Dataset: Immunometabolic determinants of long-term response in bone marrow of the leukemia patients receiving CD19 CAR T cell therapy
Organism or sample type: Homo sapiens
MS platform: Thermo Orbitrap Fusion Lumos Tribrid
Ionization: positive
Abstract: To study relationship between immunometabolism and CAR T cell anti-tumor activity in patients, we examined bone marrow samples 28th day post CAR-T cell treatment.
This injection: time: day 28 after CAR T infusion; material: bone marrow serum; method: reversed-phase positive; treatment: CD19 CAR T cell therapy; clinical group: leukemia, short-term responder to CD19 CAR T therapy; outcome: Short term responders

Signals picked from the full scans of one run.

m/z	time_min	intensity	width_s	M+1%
183.529	3.69	9.8e5	7	-
398.066	3.69	9.2e5	9	-
128.951	3.78	9.4e5	6	-
116.966	3.79	6.7e6	4	-
130.008	3.80	1.1e6	9	-
167.056	3.81	1.2e6	8	8
138.986	3.82	2.4e6	7	-
140.982	3.86	2.2e6	22	8
367.150	3.86	1.1e6	6	17
114.971	3.86	9.3e5	138	-
135.945	3.86	8.9e5	5	-
125.986	3.90	1.7e6	11	-
169.097	3.92	1.4e6	8	10
138.986	3.93	2.6e6	3	-
130.008	3.93	1.1e6	3	-
126.950	3.93	8.4e5	28	-
135.945	3.96	8.2e5	6	-
130.008	3.99	1.1e6	3	-
128.951	3.99	1.0e6	24	-
140.982	4.02	2.0e6	6	-
125.986	4.02	1.7e6	7	-
128.019	4.02	8.0e5	4	-
138.986	4.03	2.5e6	5	-
126.136	4.03	1.2e6	18	-
130.008	4.03	1.0e6	5	-
113.964	4.04	1.6e6	10	-
126.950	4.08	8.9e5	7	-
138.986	4.09	2.2e6	7	6
132.052	4.10	8.9e5	3	-
125.986	4.11	1.6e6	4	-
126.136	4.11	1.2e6	9	-
130.008	4.11	1.1e6	3	-
135.945	4.13	1.1e6	10	-
137.987	4.14	2.5e6	3	-
103.054	4.14	8.3e5	3	-
128.019	4.14	7.8e5	10	-
119.069	4.17	7.7e5	7	-
132.052	4.18	3.0e6	6	11
189.072	4.18	1.4e6	7	-
104.058	4.18	1.3e6	7	-
